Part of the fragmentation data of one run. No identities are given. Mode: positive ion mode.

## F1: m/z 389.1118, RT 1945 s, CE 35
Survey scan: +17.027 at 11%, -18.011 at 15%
149.1196 16
166.9837 7
223.1941 6
297.0215 100
317.6963 3
325.2421 4
342.9601 2
348.0396 2
353.1139 3
371.0589 29

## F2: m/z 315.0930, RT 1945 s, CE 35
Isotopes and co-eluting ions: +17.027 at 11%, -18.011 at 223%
97.1097 7
164.9849 4
180.0872 4
181.0856 7
214.9071 4
223.0241 6
251.2647 5
257.1419 5
267.3226 5
273.8659 25
287.0771 6
297.0418 100
298.3367 6
299.0629 9

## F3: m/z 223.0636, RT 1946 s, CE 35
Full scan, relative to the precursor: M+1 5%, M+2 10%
183.0731 16
207.1833 9
208.0938 100
210.1264 8

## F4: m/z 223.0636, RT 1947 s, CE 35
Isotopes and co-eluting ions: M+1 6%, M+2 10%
183.0912 3
207.1134 100
208.1505 19
209.0682 9
210.0312 2

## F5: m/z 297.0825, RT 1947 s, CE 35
281.1243 100

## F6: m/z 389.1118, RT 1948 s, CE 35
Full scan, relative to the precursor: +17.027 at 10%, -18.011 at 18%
149.0203 14
223.1830 7
281.1884 7
297.1187 100
325.0793 4
326.2301 3
342.9716 5
344.1711 3
347.7523 3
353.1980 3
371.0210 29

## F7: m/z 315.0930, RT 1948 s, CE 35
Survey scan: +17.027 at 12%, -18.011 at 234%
223.0618 6
237.2783 6
257.0975 11
268.8583 17
270.1107 8
271.0715 7
273.2906 9
273.9523 26
279.0883 20
287.1603 14
288.1082 8
297.0753 100
299.1513 6
305.9049 6

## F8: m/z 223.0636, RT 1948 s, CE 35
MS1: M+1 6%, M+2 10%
182.9869 18
207.1096 9
208.0797 100
209.9958 9

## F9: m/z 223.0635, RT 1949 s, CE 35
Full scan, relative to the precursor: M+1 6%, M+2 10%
182.9474 3
207.0557 100
208.1027 19
209.0935 8

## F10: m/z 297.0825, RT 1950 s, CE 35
279.2073 2
281.0659 100

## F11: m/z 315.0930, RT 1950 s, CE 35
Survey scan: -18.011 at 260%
97.0546 14
219.2552 5
223.1803 13
243.2001 4
269.1497 12
270.2027 8
273.1243 6
273.9774 21
284.1902 6
287.1742 7
297.0343 100
298.0360 9
298.9943 8
305.7743 4

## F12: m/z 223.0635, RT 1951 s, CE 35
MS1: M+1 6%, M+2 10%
182.9488 13
208.0050 100
210.1322 9

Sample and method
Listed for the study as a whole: Physcomitrium patens, blank sample
Instrument: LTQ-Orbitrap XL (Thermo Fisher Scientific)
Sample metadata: treatment: 34S treatment; strain: Gransden; tissue: gametophore
Study: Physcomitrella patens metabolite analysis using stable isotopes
